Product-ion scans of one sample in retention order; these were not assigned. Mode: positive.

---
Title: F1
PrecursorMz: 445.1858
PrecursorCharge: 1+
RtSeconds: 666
mass: [56.8921, 69.0471, 73.0080, 91.0500, 119.0890, 123.1241, 133.0250, 139.1131, 140.0610, 147.0600, 149.0140, 166.9880, 185.1010, 186.0191, 202.0470, 203.0791, 204.1310, 223.0930, 224.9780, 239.0690, 241.0680, 324.8840, 325.1980, 340.9190, 342.8700, 358.3170, 358.9611, 429.1810]
i: [6, 4, 25, 21, 10, 4, 24, 9, 4, 5, 33, 22, 17, 7, 4, 57, 43, 12, 11, 6, 7, 5, 5, 24, 4, 3, 100, 6]

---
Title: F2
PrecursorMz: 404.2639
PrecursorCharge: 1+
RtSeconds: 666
mass: [72.9490, 83.1070, 99.0581, 100.1360, 123.1060, 149.0461, 151.0201, 167.0000, 169.1620, 202.0900, 221.0600, 223.0811, 224.9581, 226.0301, 227.0240, 228.9881, 239.0661, 240.1400, 241.1180, 262.9661, 295.0450, 297.0781, 298.7960, 299.1340, 301.1040, 315.2731, 332.7600, 386.2831]
i: [9, 9, 30, 11, 23, 24, 12, 13, 19, 21, 16, 56, 51, 26, 100, 18, 34, 18, 32, 9, 21, 65, 9, 11, 21, 25, 15, 9]

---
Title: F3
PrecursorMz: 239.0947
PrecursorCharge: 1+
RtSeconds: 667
mass: [44.9450, 54.9710, 56.9880, 73.0020, 73.9060, 81.0470, 82.9530, 85.9670, 90.9650, 92.0500, 95.1181, 96.0690, 99.0011, 102.9060, 104.8900, 110.1370, 111.0911, 117.0120, 123.1560, 130.0680, 142.0910, 158.0550, 180.0250, 181.1770, 184.0511, 198.1410, 211.9720, 222.0470]
i: [18, 21, 26, 32, 15, 15, 11, 12, 57, 17, 21, 12, 15, 27, 13, 13, 30, 20, 16, 19, 14, 27, 31, 14, 13, 11, 24, 100]

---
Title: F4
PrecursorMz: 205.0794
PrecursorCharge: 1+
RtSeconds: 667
mass: [56.9990, 82.9770, 84.0470, 88.0741, 99.9310, 106.1061, 119.0700, 121.0780, 122.0810, 123.0160, 124.0350, 132.1370, 132.9181, 135.0061, 146.0550, 147.1550, 149.0690, 149.8830, 150.1941, 159.9620, 162.0420, 163.0730, 164.0290, 165.0201, 166.1491, 177.9791, 187.8290, 188.8901]
i: [1, 1, 1, 2, 2, 1, 3, 1, 1, 3, 3, 1, 1, 1, 2, 1, 2, 3, 2, 5, 1, 3, 43, 100, 2, 3, 1, 1]

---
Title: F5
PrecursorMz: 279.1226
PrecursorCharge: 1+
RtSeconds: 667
mass: [56.9940, 58.9131, 60.9870, 68.9981, 80.9440, 83.0021, 87.1230, 107.0621, 111.0490, 121.0861, 123.0760, 129.0271, 133.0930, 149.0260, 166.9000, 218.9901, 223.0650, 261.0720]
i: [11, 3, 1, 2, 3, 1, 3, 1, 1, 1, 1, 2, 4, 100, 1, 4, 1, 2]

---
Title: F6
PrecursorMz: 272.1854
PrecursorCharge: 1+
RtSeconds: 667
mass: [54.9261, 56.9350, 58.0590, 83.0160, 84.9970, 109.1090, 111.0900, 115.0291, 121.0841, 123.0171, 135.0020, 137.0440, 139.0700, 140.1801, 149.1260, 151.0960, 152.9670, 159.0120, 167.1191, 191.1620, 193.0200, 195.0901, 201.0220, 219.1141, 225.9540, 237.1730, 254.1971, 255.0261]
i: [7, 24, 23, 7, 6, 8, 6, 7, 6, 12, 9, 14, 8, 7, 10, 13, 7, 8, 7, 8, 8, 100, 11, 6, 7, 11, 56, 8]

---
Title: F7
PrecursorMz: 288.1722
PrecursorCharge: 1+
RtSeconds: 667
mass: [56.9680, 71.0370, 73.9901, 81.0310, 82.9981, 84.9070, 85.9821, 88.0210, 97.0620, 98.9940, 106.0850, 112.1221, 123.1010, 141.0320, 151.0450, 153.1350, 158.9100, 161.0421, 166.9020, 197.0870, 202.0450, 203.1041, 215.1260, 217.1060, 225.1201, 234.9650, 270.2201, 271.1840]
i: [35, 7, 12, 11, 11, 7, 11, 8, 6, 9, 7, 8, 19, 9, 8, 6, 100, 7, 9, 11, 16, 23, 78, 6, 8, 6, 11, 20]

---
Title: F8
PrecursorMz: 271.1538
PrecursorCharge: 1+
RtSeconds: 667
mass: [54.9180, 57.0661, 68.9630, 81.0680, 83.0870, 85.0831, 88.0021, 94.9880, 105.0460, 108.9820, 123.1060, 125.0841, 130.0350, 135.1530, 137.0600, 141.0130, 142.0661, 145.1700, 149.0300, 159.0410, 168.9710, 183.0570, 197.1111, 211.1380, 215.1110, 225.0721, 228.9870, 253.0320]
i: [17, 79, 14, 15, 13, 21, 12, 42, 12, 25, 25, 12, 12, 12, 12, 19, 28, 12, 16, 100, 26, 12, 38, 18, 42, 14, 13, 15]

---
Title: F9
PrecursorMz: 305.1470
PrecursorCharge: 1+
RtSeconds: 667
mass: [56.9701, 69.0750, 81.0380, 95.0670, 99.0631, 102.0621, 107.1130, 109.1060, 112.0111, 113.0690, 119.0100, 121.0210, 123.0261, 135.0880, 142.9780, 147.0710, 150.9630, 164.0600, 164.8421, 189.0410, 202.2000, 203.0080, 215.0441, 229.0970, 245.1770, 259.1820, 269.2980, 287.1691]
i: [15, 29, 23, 17, 15, 16, 14, 22, 23, 25, 15, 27, 36, 14, 20, 15, 15, 100, 16, 19, 22, 18, 19, 16, 18, 16, 28, 30]

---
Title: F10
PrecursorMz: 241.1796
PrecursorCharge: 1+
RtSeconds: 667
mass: [54.9300, 56.9521, 69.0390, 71.0620, 81.0870, 83.1111, 84.9831, 95.0930, 97.0540, 105.0161, 107.0491, 109.0810, 111.1011, 113.0610, 119.0951, 121.0390, 123.0220, 135.1060, 139.0101, 149.0710, 157.0591, 159.1350, 163.1700, 185.1271, 194.9200, 197.0171, 223.0760, 225.0671]
i: [63, 100, 93, 46, 46, 66, 40, 60, 81, 73, 46, 96, 42, 28, 27, 67, 45, 51, 30, 29, 35, 41, 41, 65, 26, 44, 85, 26]

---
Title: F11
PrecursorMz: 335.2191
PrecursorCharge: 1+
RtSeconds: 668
mass: [56.9020, 69.0450, 70.9860, 81.0521, 84.0750, 95.0890, 101.9950, 109.1221, 119.0780, 121.0110, 123.0360, 145.1420, 148.9380, 162.9960, 164.9770, 166.9630, 171.0330, 172.9511, 197.0901, 199.0221, 202.0650, 203.1411, 229.0920, 240.9601, 277.1011, 285.1171, 289.1171, 317.1211]
i: [9, 4, 8, 6, 5, 4, 7, 7, 4, 100, 9, 5, 28, 6, 6, 5, 4, 4, 4, 4, 5, 9, 4, 60, 4, 7, 4, 19]

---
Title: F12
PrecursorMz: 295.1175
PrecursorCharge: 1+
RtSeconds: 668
mass: [56.9271, 69.0730, 73.0300, 81.0721, 85.0180, 91.0591, 93.0080, 95.0331, 97.1220, 101.0970, 109.1400, 119.0931, 121.0360, 123.0610, 133.0731, 137.0750, 149.0570, 158.9991, 161.0340, 165.0650, 175.0780, 179.1010, 202.0841, 209.0301, 221.1480, 225.0611, 227.0070, 277.2010]
i: [9, 2, 21, 3, 4, 22, 2, 3, 1, 2, 3, 1, 1, 4, 3, 2, 2, 1, 2, 2, 3, 2, 1, 2, 4, 100, 16, 4]

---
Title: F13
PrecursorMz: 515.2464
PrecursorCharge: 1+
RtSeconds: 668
mass: [100.1330, 100.9871, 119.0570, 121.0940, 123.1090, 124.9881, 136.9670, 164.9040, 179.2091, 195.1540, 196.9410, 225.1131, 227.9380, 237.0531, 241.1121, 251.1611, 271.3390, 317.0741, 323.1770, 325.1060, 421.1560, 423.0690, 427.2921, 455.4200, 469.2000, 473.1970, 497.3730, 506.5020]
i: [26, 13, 14, 100, 24, 9, 17, 7, 7, 7, 10, 19, 9, 13, 8, 9, 11, 22, 7, 14, 56, 9, 9, 8, 17, 9, 14, 8]

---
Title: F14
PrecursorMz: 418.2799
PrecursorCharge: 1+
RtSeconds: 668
mass: [84.0520, 102.1420, 105.1080, 106.9960, 113.1160, 119.0820, 120.1230, 121.0861, 123.0490, 129.1460, 132.9931, 135.0980, 142.1171, 147.0231, 155.1141, 171.9530, 184.7801, 229.1950, 264.7750, 277.1680, 319.3470, 323.0851, 336.2151, 383.2861, 399.8931, 400.3670, 401.3010, 401.8531]
i: [13, 13, 43, 12, 15, 100, 23, 45, 52, 11, 11, 18, 74, 19, 16, 11, 10, 66, 16, 15, 13, 15, 12, 39, 15, 14, 29, 13]

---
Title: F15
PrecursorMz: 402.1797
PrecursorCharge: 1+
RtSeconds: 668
mass: [73.0271, 91.0700, 98.9930, 100.0021, 123.0411, 148.9671, 150.0540, 166.9460, 167.9110, 171.1710, 185.0060, 201.9971, 216.0020, 221.0930, 222.0810, 224.9940, 226.0460, 227.0750, 227.9580, 239.0520, 240.0820, 295.0731, 296.0970, 299.1650, 300.0640, 313.1680, 314.1151, 385.3920]
i: [13, 10, 81, 29, 23, 31, 12, 27, 14, 30, 12, 12, 8, 38, 61, 100, 96, 12, 10, 51, 66, 30, 99, 12, 35, 8, 29, 11]

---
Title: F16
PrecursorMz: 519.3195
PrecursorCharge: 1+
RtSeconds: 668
mass: [61.9950, 82.9491, 83.9770, 99.9241, 102.0940, 123.1010, 136.0240, 138.1410, 184.1300, 209.0840, 227.1300, 299.1020, 302.3220, 333.0140, 358.9240, 371.1441, 375.6541, 383.3210, 414.8611, 419.2620, 445.2990, 451.3410, 452.9241, 456.2661, 459.4281, 483.3030, 487.4650, 501.2890]
i: [9, 7, 8, 9, 100, 26, 31, 8, 15, 7, 7, 70, 8, 9, 7, 8, 8, 10, 9, 53, 8, 8, 10, 14, 7, 55, 8, 10]

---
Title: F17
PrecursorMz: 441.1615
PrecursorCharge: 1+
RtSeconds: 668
mass: [81.0460, 85.9270, 99.0161, 121.0170, 123.0471, 137.0200, 140.1341, 142.9241, 164.1141, 181.1751, 184.1891, 193.2161, 202.1801, 271.2090, 309.0720, 311.1660, 315.0861, 318.0510, 335.0601, 352.0070, 352.3250, 353.3320, 381.0980, 381.4590, 385.1721, 399.0171, 411.1030, 423.2171]
i: [5, 4, 100, 5, 21, 3, 5, 4, 3, 6, 7, 5, 4, 3, 3, 5, 8, 3, 4, 17, 15, 5, 5, 5, 4, 3, 5, 10]

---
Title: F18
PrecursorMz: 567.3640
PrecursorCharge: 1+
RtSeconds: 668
mass: [84.1091, 123.1580, 166.1240, 202.0600, 225.2790, 284.1221, 284.9590, 285.3390, 309.0440, 324.2250, 325.7370, 336.0121, 384.8740, 393.3441, 395.2141, 425.7391, 426.2980, 445.7880, 447.3010, 447.6610, 485.3150, 511.3151, 523.1970, 526.2941, 526.6930, 528.7980, 548.3210, 549.3620]
i: [25, 34, 18, 52, 6, 30, 15, 15, 5, 6, 16, 6, 11, 10, 9, 33, 12, 7, 5, 5, 100, 10, 5, 75, 9, 7, 5, 6]

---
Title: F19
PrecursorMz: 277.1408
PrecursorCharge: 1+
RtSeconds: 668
mass: [56.9530, 81.0771, 94.9670, 99.1241, 105.0021, 109.0171, 121.1450, 123.0480, 131.1340, 133.0370, 137.0930, 147.0070, 148.9131, 151.0790, 156.9651, 159.1310, 161.1190, 162.9730, 164.9841, 171.0981, 177.0931, 193.1490, 203.2090, 217.0551, 219.1361, 221.1340, 235.2160, 259.2130]
i: [60, 14, 11, 10, 9, 14, 10, 12, 11, 16, 16, 10, 9, 9, 49, 32, 25, 12, 27, 60, 8, 14, 19, 12, 13, 61, 100, 11]

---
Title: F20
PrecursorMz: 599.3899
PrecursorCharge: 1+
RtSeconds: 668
mass: [83.9380, 102.1131, 119.0261, 123.0860, 133.0730, 183.8510, 184.1920, 202.0790, 216.0621, 235.1580, 274.1270, 285.1520, 285.7620, 298.2190, 302.1640, 326.7780, 335.0431, 339.0300, 358.9921, 371.3160, 385.2621, 416.1431, 456.9310, 499.0330, 499.4601, 510.0070, 552.2731, 581.1041]
i: [7, 36, 9, 20, 9, 7, 41, 17, 69, 7, 6, 11, 6, 100, 8, 12, 10, 7, 10, 7, 36, 12, 6, 10, 17, 6, 9, 12]

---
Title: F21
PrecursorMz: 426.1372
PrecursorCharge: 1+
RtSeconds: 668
mass: [57.9580, 68.9840, 83.9250, 100.0770, 101.0900, 102.0991, 121.0690, 123.0380, 164.9520, 184.1411, 192.9601, 202.0030, 210.1860, 228.9120, 234.0420, 270.9040, 271.2570, 276.7790, 284.2460, 284.7531, 302.1880, 326.0620, 330.2471, 349.0781, 355.1370, 373.3081, 380.0590, 403.9061]
i: [23, 18, 44, 16, 68, 69, 15, 42, 18, 34, 21, 34, 45, 100, 16, 35, 24, 14, 23, 52, 67, 46, 17, 16, 22, 18, 19, 16]

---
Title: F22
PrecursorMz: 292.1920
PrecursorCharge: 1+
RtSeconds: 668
mass: [57.0521, 71.0800, 82.9020, 84.0980, 85.0870, 102.0671, 105.0430, 107.0980, 108.9280, 120.8980, 122.0760, 123.0090, 143.0700, 145.1301, 160.9360, 171.1290, 172.0340, 184.0800, 190.2110, 193.1330, 196.9461, 198.1090, 201.9010, 216.1940, 231.2371, 264.1840, 274.0430, 275.3000]
i: [75, 45, 21, 21, 43, 27, 43, 31, 40, 100, 48, 90, 68, 39, 21, 28, 22, 20, 49, 23, 24, 55, 73, 30, 23, 41, 58, 20]

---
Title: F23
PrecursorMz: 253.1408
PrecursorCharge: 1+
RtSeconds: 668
mass: [54.9680, 56.9760, 68.9631, 71.0301, 81.0800, 84.9520, 95.1151, 97.0520, 98.9881, 119.0560, 121.1070, 123.0680, 133.1160, 135.1050, 136.9750, 141.1030, 147.0521, 150.9901, 155.0111, 159.1681, 178.9850, 189.1130, 193.1271, 197.1131, 207.0840, 211.0571, 225.2710, 235.1001]
i: [17, 48, 31, 20, 29, 17, 51, 25, 73, 16, 16, 38, 19, 18, 22, 52, 15, 24, 14, 14, 96, 13, 17, 100, 17, 25, 14, 40]

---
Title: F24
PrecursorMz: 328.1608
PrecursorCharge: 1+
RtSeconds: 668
mass: [57.0001, 60.0290, 68.9670, 72.9620, 80.9481, 83.0491, 84.0990, 85.0240, 90.9861, 95.0300, 99.0130, 102.0980, 111.0381, 123.1250, 142.9570, 145.0660, 149.0170, 196.0291, 202.0740, 215.9350, 221.0990, 224.9621, 227.0671, 234.0290, 239.0680, 269.1080, 310.0540, 311.2370]
i: [6, 6, 6, 10, 10, 6, 6, 40, 8, 11, 37, 11, 8, 22, 7, 7, 6, 9, 16, 6, 81, 30, 8, 9, 100, 7, 6, 7]

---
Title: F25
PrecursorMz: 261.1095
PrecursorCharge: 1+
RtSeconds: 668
mass: [55.0451, 56.9981, 83.0390, 95.0771, 96.9771, 105.0340, 107.0250, 109.1050, 117.0890, 121.0081, 123.0350, 131.0951, 132.9550, 135.0850, 137.0751, 148.9980, 159.0750, 159.8250, 161.0571, 172.9650, 186.9070, 201.2360, 203.2370, 204.9780, 215.0760, 216.0210, 218.9440, 243.0381]
i: [27, 42, 35, 28, 19, 33, 27, 49, 19, 55, 20, 22, 20, 40, 19, 34, 51, 20, 33, 25, 17, 25, 19, 25, 40, 23, 72, 100]

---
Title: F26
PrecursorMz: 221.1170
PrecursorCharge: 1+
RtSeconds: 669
mass: [54.9940, 56.9950, 72.9891, 73.9501, 79.0100, 81.0220, 87.0200, 91.0720, 92.0240, 93.0790, 95.0890, 96.0920, 105.0980, 107.0441, 123.9990, 133.8981, 138.0470, 142.9281, 143.9600, 162.1521, 165.1010, 166.0050, 176.0921, 179.1520, 180.0190, 194.0041, 204.0740, 208.0321]
i: [4, 10, 40, 19, 4, 3, 12, 100, 61, 4, 5, 6, 4, 3, 3, 3, 9, 3, 3, 6, 4, 6, 6, 5, 10, 9, 18, 3]

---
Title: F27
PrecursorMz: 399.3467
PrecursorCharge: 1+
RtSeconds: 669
mass: [54.9500, 56.9881, 71.0460, 83.0291, 84.0781, 85.0961, 88.0890, 101.0170, 111.0070, 112.1160, 123.0610, 129.0260, 133.0080, 137.1121, 143.0630, 161.0790, 182.9401, 199.1230, 199.9520, 220.9831, 240.9581, 249.1781, 259.0270, 277.2000, 295.0520, 347.1110, 352.0540, 372.2111]
i: [34, 66, 30, 26, 27, 43, 89, 33, 41, 25, 34, 28, 29, 30, 27, 100, 29, 43, 32, 29, 35, 27, 52, 40, 49, 25, 23, 26]

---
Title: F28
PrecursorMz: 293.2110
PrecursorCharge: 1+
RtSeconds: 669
mass: [57.0320, 58.9230, 71.0431, 81.0480, 82.9450, 95.0280, 100.9930, 101.9820, 109.0740, 121.0840, 123.1190, 136.9920, 144.9901, 147.0880, 148.9200, 155.0621, 163.0170, 165.1421, 177.0511, 191.1481, 193.0430, 202.0900, 217.1261, 219.1560, 232.9690, 237.1390, 247.1891, 275.2061]
i: [16, 14, 13, 17, 7, 10, 100, 26, 12, 15, 53, 7, 14, 8, 20, 8, 9, 7, 8, 7, 11, 36, 8, 10, 8, 10, 9, 14]

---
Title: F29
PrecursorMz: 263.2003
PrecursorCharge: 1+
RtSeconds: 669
mass: [54.9311, 56.9460, 92.9980, 95.0610, 107.0960, 108.9670, 112.9270, 121.1050, 123.1050, 132.9940, 135.1280, 144.9851, 147.1011, 149.0211, 160.8091, 161.9420, 163.0010, 163.9740, 164.9550, 193.1161, 203.0310, 204.9090, 207.0911, 217.1430, 219.1140, 221.0160, 235.1320, 245.0791]
i: [4, 7, 4, 11, 8, 9, 4, 5, 7, 8, 8, 7, 5, 9, 4, 4, 18, 39, 31, 4, 19, 5, 5, 7, 5, 100, 10, 11]

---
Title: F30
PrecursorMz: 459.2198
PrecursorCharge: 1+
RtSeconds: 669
mass: [73.0151, 91.0210, 119.0960, 123.0461, 133.0921, 137.0730, 148.9971, 167.0760, 216.0851, 221.0750, 225.0811, 226.9751, 239.0060, 241.0761, 255.2270, 269.1730, 281.0350, 285.0811, 295.0750, 299.0360, 299.6851, 312.9720, 329.1920, 354.9420, 369.1700, 384.9460, 441.0260, 441.3400]
i: [16, 18, 15, 9, 4, 4, 60, 49, 4, 54, 100, 21, 86, 4, 5, 5, 17, 8, 30, 66, 4, 11, 5, 4, 17, 4, 4, 7]

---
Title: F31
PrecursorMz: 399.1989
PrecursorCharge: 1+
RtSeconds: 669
mass: [55.0350, 56.9680, 71.0730, 81.0510, 82.9890, 83.9891, 85.0891, 101.0601, 102.0770, 111.0830, 123.1350, 128.9500, 133.0230, 143.1051, 145.0930, 184.0750, 193.1661, 199.0400, 202.1181, 203.0640, 213.0041, 216.0140, 265.0490, 284.1660, 299.0621, 334.7291, 346.1400, 381.3100]
i: [20, 57, 49, 42, 43, 29, 37, 49, 40, 56, 96, 39, 21, 61, 37, 30, 21, 100, 93, 16, 17, 36, 16, 18, 25, 27, 21, 16]

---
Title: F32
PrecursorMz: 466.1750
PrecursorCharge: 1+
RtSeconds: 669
mass: [123.0480, 337.0601, 362.9910, 393.1610, 449.1790]
i: [1, 19, 2, 100, 14]

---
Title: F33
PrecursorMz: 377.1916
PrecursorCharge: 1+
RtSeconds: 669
mass: [54.9870, 55.9320, 56.9980, 81.0491, 83.0340, 84.0120, 85.9610, 102.0900, 107.1150, 112.0831, 115.0761, 118.9370, 121.1601, 122.1561, 123.0471, 125.0690, 140.1611, 148.8941, 169.9740, 184.1151, 202.2000, 234.2171, 284.2220, 302.3021, 317.0520, 327.0620, 335.1860, 359.0310]
i: [20, 61, 11, 13, 27, 65, 25, 26, 33, 9, 20, 15, 14, 21, 70, 52, 13, 13, 12, 63, 19, 100, 10, 27, 17, 13, 44, 20]

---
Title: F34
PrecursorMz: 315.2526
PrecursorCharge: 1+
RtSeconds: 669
mass: [56.9341, 69.0361, 71.0700, 80.9930, 82.0540, 91.0591, 92.1221, 95.0600, 97.0240, 105.0800, 111.0670, 121.0690, 123.1030, 133.0510, 139.0640, 148.9991, 150.0060, 151.0240, 159.1650, 185.1621, 187.0820, 203.1700, 224.9451, 226.0361, 227.0891, 241.0891, 255.1540, 297.2640]
i: [29, 15, 23, 37, 10, 60, 30, 13, 12, 22, 14, 40, 13, 12, 51, 100, 15, 19, 10, 20, 26, 61, 27, 43, 20, 9, 11, 9]

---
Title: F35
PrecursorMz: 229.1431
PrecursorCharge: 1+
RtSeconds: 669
mass: [54.9571, 55.9180, 56.9100, 66.9811, 67.9301, 68.9691, 70.0010, 81.0660, 83.0660, 85.0270, 95.1101, 96.0800, 97.0750, 98.0780, 100.0810, 101.1190, 105.0640, 108.0390, 109.0561, 110.1090, 114.0291, 115.0551, 123.1020, 145.0850, 151.0251, 176.0921, 201.1070, 211.2530]
i: [24, 5, 6, 13, 4, 22, 4, 10, 13, 7, 24, 18, 7, 5, 100, 4, 6, 28, 11, 13, 12, 8, 6, 4, 8, 6, 4, 5]

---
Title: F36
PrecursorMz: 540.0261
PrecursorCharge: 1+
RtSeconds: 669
mass: [123.0030, 142.9671, 150.0861, 157.1910, 166.9630, 184.1391, 201.9850, 209.9000, 241.1241, 298.9090, 299.2331, 300.8530, 302.0680, 303.1490, 325.0891, 326.1460, 337.0750, 346.7590, 363.0620, 396.8230, 411.2771, 416.2930, 419.3100, 426.2281, 469.4020, 505.1151, 507.1160, 518.6840]
i: [31, 38, 36, 31, 29, 93, 67, 37, 32, 32, 34, 100, 34, 95, 30, 28, 32, 29, 28, 38, 57, 31, 39, 40, 29, 40, 63, 46]

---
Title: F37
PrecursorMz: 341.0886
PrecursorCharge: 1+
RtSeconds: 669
mass: [54.9930, 57.0200, 69.0820, 70.9270, 72.9661, 81.0651, 85.0420, 91.0920, 99.0451, 123.0601, 133.0531, 153.0610, 165.0020, 177.0791, 189.0551, 209.0760, 263.1150, 267.1830, 268.9771, 277.1840, 281.2730, 284.8910, 287.1500, 295.1220, 305.2470, 322.8890, 323.2530, 324.9810]
i: [9, 2, 2, 2, 59, 3, 3, 52, 68, 5, 18, 2, 8, 100, 2, 4, 2, 2, 2, 2, 2, 2, 2, 4, 2, 3, 4, 22]

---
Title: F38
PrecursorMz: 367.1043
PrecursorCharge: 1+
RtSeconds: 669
mass: [56.9820, 59.0350, 80.9270, 82.9550, 85.0530, 94.8831, 101.0740, 119.0450, 121.1610, 123.0970, 143.1280, 144.1570, 145.0611, 165.0930, 202.0540, 203.1080, 225.9950, 236.9741, 243.9861, 279.0360, 285.2241, 293.2731, 307.2570, 321.1360, 325.9141, 326.2290, 331.1160, 349.1570]
i: [4, 8, 3, 2, 3, 2, 3, 2, 3, 6, 2, 3, 4, 4, 3, 100, 16, 3, 26, 4, 2, 2, 9, 3, 4, 3, 2, 8]

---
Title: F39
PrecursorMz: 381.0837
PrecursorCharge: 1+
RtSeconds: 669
mass: [56.9940, 71.0101, 97.0760, 101.9611, 108.9921, 123.1250, 124.1220, 137.0230, 147.0840, 151.0431, 164.9980, 193.1130, 202.8790, 217.0610, 223.0570, 233.0680, 249.0170, 267.0381, 285.0051, 288.9730, 295.1610, 318.2910, 319.1350, 320.7550, 321.0780, 335.1471, 362.9380, 363.3251]
i: [8, 6, 3, 3, 5, 10, 6, 5, 3, 3, 39, 7, 4, 100, 5, 7, 7, 3, 3, 5, 5, 5, 5, 4, 5, 5, 31, 12]

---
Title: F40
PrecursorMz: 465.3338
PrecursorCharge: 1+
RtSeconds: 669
mass: [73.0830, 80.9820, 84.1111, 119.1561, 123.1191, 133.0150, 133.9630, 135.1640, 150.0101, 150.9661, 169.0570, 202.0810, 215.0910, 216.1731, 281.2400, 327.3181, 342.0340, 344.0750, 360.0651, 361.1151, 362.0870, 393.8701, 423.2990, 432.0170, 432.3680, 432.9100, 446.9640, 447.2870]
i: [20, 21, 18, 42, 16, 61, 22, 25, 16, 16, 12, 17, 13, 15, 14, 28, 15, 18, 47, 39, 100, 15, 13, 24, 18, 13, 14, 20]

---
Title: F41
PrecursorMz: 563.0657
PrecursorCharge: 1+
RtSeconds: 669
mass: [73.1080, 88.0011, 124.0910, 133.1750, 149.0880, 161.0710, 166.9831, 182.0511, 184.0670, 202.0810, 244.8280, 251.2230, 270.2720, 330.9701, 359.1940, 392.2720, 408.2570, 421.2750, 433.0871, 445.1060, 474.9720, 484.9430, 485.4070, 497.4191, 505.1190, 527.2020, 545.1770, 545.9400]
i: [64, 45, 39, 52, 85, 62, 52, 47, 69, 46, 39, 41, 37, 41, 56, 40, 100, 37, 40, 51, 39, 46, 55, 55, 55, 46, 62, 48]

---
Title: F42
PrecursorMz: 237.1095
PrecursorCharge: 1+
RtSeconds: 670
mass: [56.9610, 58.9470, 68.9910, 81.0001, 82.9730, 90.9790, 93.0780, 95.0550, 97.0300, 105.0610, 109.0290, 111.1200, 118.9760, 121.0710, 123.0641, 125.0590, 135.1191, 137.0891, 149.0500, 161.0840, 162.9630, 173.0381, 177.0721, 181.1380, 191.1460, 209.1360, 219.1390, 220.0250]
i: [92, 66, 31, 31, 40, 66, 44, 66, 43, 36, 63, 39, 30, 66, 32, 34, 39, 36, 52, 47, 76, 41, 52, 51, 59, 39, 100, 69]

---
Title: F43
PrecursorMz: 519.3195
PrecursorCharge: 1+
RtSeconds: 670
mass: [84.1060, 102.0990, 120.9831, 123.0700, 137.9301, 145.0250, 159.1430, 184.1120, 202.0520, 216.2190, 227.2240, 284.8820, 285.2520, 291.2450, 298.9431, 303.1590, 325.8181, 391.6551, 414.0821, 421.0970, 426.1900, 450.2200, 453.1500, 456.3750, 461.1660, 483.3990, 485.2270, 485.7711]
i: [17, 100, 12, 66, 22, 11, 17, 21, 34, 53, 10, 20, 15, 19, 21, 12, 10, 39, 16, 23, 11, 34, 75, 13, 11, 44, 25, 12]

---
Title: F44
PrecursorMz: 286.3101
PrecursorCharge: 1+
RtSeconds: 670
mass: [56.9391, 69.0040, 84.0461, 85.0090, 86.1180, 112.0820, 134.9841, 142.9780, 151.1400, 153.0970, 170.9900, 173.0170, 201.1210, 215.0020, 268.2111]
i: [2, 3, 4, 1, 3, 7, 18, 3, 2, 1, 4, 3, 100, 1, 2]

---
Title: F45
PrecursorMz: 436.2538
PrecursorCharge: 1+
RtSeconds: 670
mass: [57.0600, 71.0171, 81.0491, 84.9840, 88.0440, 96.9900, 98.9880, 100.9990, 102.1030, 107.0030, 113.0220, 118.9930, 121.0690, 123.0890, 141.0471, 149.0291, 167.0801, 182.0341, 202.1760, 210.1720, 220.1900, 293.0920, 299.6811, 383.1270, 385.6710, 391.2700, 418.2500, 419.3690]
i: [29, 34, 25, 27, 49, 54, 100, 45, 49, 25, 62, 30, 44, 48, 77, 31, 29, 26, 23, 44, 28, 23, 39, 28, 33, 26, 46, 31]

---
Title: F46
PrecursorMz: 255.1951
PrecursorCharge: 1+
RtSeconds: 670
mass: [54.9970, 56.9670, 69.0390, 83.0801, 85.0830, 91.0200, 95.1270, 97.0581, 99.0790, 107.1190, 109.0760, 111.0570, 114.1400, 120.9840, 123.0630, 125.1100, 135.1001, 137.0880, 139.0730, 149.1190, 151.1720, 158.9690, 167.1550, 181.1720, 191.1940, 195.1051, 199.0900, 237.1400]
i: [7, 30, 10, 16, 7, 17, 18, 8, 7, 11, 36, 11, 7, 11, 14, 13, 18, 16, 24, 19, 24, 7, 12, 7, 14, 100, 6, 9]

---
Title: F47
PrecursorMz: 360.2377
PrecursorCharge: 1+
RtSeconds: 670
mass: [54.9231, 74.0141, 81.0370, 82.9811, 84.9680, 93.0721, 99.0080, 100.0340, 101.1060, 102.1140, 104.9100, 115.0461, 123.0780, 128.9490, 142.0441, 145.0160, 151.1441, 159.0280, 163.0090, 193.0960, 202.0300, 216.1010, 225.1580, 260.0400, 293.2030, 300.8591, 325.9280, 342.1080]
i: [12, 7, 15, 8, 28, 7, 100, 19, 16, 49, 9, 25, 30, 8, 28, 13, 7, 12, 85, 9, 10, 15, 8, 11, 7, 9, 9, 12]

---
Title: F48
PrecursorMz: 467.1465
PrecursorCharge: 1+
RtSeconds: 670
mass: [84.0021, 119.1081, 123.1180, 136.0310, 166.0771, 181.0531, 181.9611, 183.9330, 202.2590, 203.1780, 227.1300, 237.1100, 328.9850, 336.8660, 337.2580, 338.0190, 393.0681, 393.4580, 394.0511, 394.8461, 406.9931, 411.0561, 414.2860, 421.1560, 423.1811, 448.9690, 449.4570, 450.0530]
i: [3, 3, 10, 3, 3, 6, 3, 3, 3, 3, 4, 6, 2, 7, 3, 14, 30, 5, 100, 3, 3, 8, 5, 5, 2, 3, 4, 19]

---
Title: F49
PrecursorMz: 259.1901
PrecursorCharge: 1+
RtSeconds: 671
mass: [54.9520, 56.9770, 69.0391, 80.9791, 95.1220, 101.0900, 104.9850, 109.1270, 111.0250, 121.0550, 122.9920, 128.9430, 143.1870, 146.9730, 149.1860, 157.0211, 159.0110, 161.0180, 166.9460, 171.1550, 175.1410, 185.0820, 189.0980, 199.0520, 201.0540, 213.0540, 215.0000, 241.2510]
i: [41, 40, 44, 26, 77, 76, 46, 39, 100, 36, 30, 95, 26, 44, 35, 46, 56, 29, 31, 39, 63, 37, 41, 38, 35, 34, 48, 88]

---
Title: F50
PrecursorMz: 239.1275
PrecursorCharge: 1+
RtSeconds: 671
mass: [44.9090, 54.9520, 56.9921, 59.0100, 73.0370, 81.0010, 83.0691, 89.0510, 91.0260, 95.0850, 97.0931, 105.0580, 109.0751, 119.0731, 121.1590, 123.0820, 132.9860, 137.1190, 147.0440, 149.0250, 161.0670, 163.0641, 165.1010, 178.8611, 179.2080, 193.0660, 197.0591, 221.0600]
i: [42, 11, 31, 10, 33, 20, 12, 37, 54, 22, 13, 44, 22, 12, 16, 28, 19, 17, 10, 13, 10, 14, 23, 13, 16, 15, 13, 100]

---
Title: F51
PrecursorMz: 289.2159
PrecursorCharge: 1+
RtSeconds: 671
mass: [55.0120, 57.0650, 69.0220, 70.9180, 81.0400, 85.0951, 95.0550, 96.9611, 98.9520, 109.0011, 113.0311, 120.9520, 123.0330, 133.0340, 135.0361, 145.1440, 148.0551, 149.0270, 158.9731, 166.0060, 173.0970, 188.9801, 197.0860, 201.1990, 215.1651, 216.0950, 229.0031, 271.1130]
i: [32, 47, 29, 28, 29, 33, 32, 45, 100, 65, 29, 87, 39, 45, 34, 35, 78, 26, 74, 41, 28, 30, 25, 25, 50, 50, 60, 93]

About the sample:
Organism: Homo sapiens
MS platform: Orbitrap Eclipse
Preparation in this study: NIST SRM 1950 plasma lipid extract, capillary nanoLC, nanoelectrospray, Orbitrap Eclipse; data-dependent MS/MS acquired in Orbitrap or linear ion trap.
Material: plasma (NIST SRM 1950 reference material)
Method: MS/MS in quadrupole linear ion trap
Study: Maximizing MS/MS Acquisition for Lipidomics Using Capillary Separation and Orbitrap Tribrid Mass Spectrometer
